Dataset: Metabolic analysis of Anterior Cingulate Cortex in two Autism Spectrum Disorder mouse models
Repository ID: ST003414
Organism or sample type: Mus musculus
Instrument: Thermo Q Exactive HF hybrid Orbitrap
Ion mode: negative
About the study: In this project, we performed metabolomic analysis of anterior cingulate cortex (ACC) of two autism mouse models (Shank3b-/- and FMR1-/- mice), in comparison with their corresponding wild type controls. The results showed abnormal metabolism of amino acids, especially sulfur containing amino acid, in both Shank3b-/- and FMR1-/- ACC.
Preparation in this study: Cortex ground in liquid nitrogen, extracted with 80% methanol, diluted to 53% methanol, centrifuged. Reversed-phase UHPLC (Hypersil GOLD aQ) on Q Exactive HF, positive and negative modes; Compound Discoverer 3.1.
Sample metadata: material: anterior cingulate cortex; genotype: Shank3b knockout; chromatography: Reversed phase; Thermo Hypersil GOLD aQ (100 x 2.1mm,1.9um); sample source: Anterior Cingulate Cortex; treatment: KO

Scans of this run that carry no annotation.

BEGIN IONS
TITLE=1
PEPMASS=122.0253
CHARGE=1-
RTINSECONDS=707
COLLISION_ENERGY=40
66.035 455
70.029 129
94.030 999
122.025 954
END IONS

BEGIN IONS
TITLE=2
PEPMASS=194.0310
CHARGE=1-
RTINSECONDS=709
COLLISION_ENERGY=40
59.014 895
95.011 530
130.017 999
131.013 485
176.894 515
END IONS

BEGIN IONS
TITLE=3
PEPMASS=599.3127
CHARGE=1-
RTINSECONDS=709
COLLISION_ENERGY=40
186.909 662
213.174 694
240.889 736
302.186 635
306.077 999
514.737 675
END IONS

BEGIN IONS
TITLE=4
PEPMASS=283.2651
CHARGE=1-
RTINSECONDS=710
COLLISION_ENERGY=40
70.815 12
283.265 999
END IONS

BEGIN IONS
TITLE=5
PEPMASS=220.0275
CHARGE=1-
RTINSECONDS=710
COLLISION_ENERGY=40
87.006 21
88.006 36
89.002 66
117.929 23
118.925 21
119.924 20
143.925 66
148.055 19
175.950 15
176.020 21
202.018 20
205.125 21
220.027 999
END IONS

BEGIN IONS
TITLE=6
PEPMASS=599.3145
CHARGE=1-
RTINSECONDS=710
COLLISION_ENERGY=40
77.923 700
79.980 727
295.222 730
306.077 999
560.608 926
END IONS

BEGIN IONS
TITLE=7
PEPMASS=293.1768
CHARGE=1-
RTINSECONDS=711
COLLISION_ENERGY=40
71.014 93
177.093 57
192.116 62
205.125 64
218.095 23
220.147 455
221.129 21
221.155 999
222.159 36
236.078 22
236.106 759
237.110 20
293.177 90
END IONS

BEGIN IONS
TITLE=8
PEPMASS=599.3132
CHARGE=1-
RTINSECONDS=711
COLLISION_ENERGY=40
74.229 549
75.683 430
77.446 412
86.805 532
90.476 432
132.468 493
189.841 504
193.474 459
306.077 999
END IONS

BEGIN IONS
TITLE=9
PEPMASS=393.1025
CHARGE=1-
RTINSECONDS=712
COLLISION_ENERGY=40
99.926 999
115.921 117
116.929 266
171.948 186
217.156 80
302.138 74
320.070 85
393.101 531
END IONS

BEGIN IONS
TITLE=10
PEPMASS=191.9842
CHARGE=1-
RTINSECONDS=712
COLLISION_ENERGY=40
59.014 999
80.966 46
107.926 66
123.935 44
160.951 41
END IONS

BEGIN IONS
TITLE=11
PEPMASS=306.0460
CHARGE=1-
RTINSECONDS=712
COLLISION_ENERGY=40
61.040 101
130.018 176
131.014 319
174.025 932
175.021 894
244.031 105
288.036 999
302.281 135
306.045 213
END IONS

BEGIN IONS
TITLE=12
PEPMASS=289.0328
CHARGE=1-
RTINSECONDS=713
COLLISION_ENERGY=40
61.670 141
62.960 131
113.209 165
142.926 275
289.033 999
END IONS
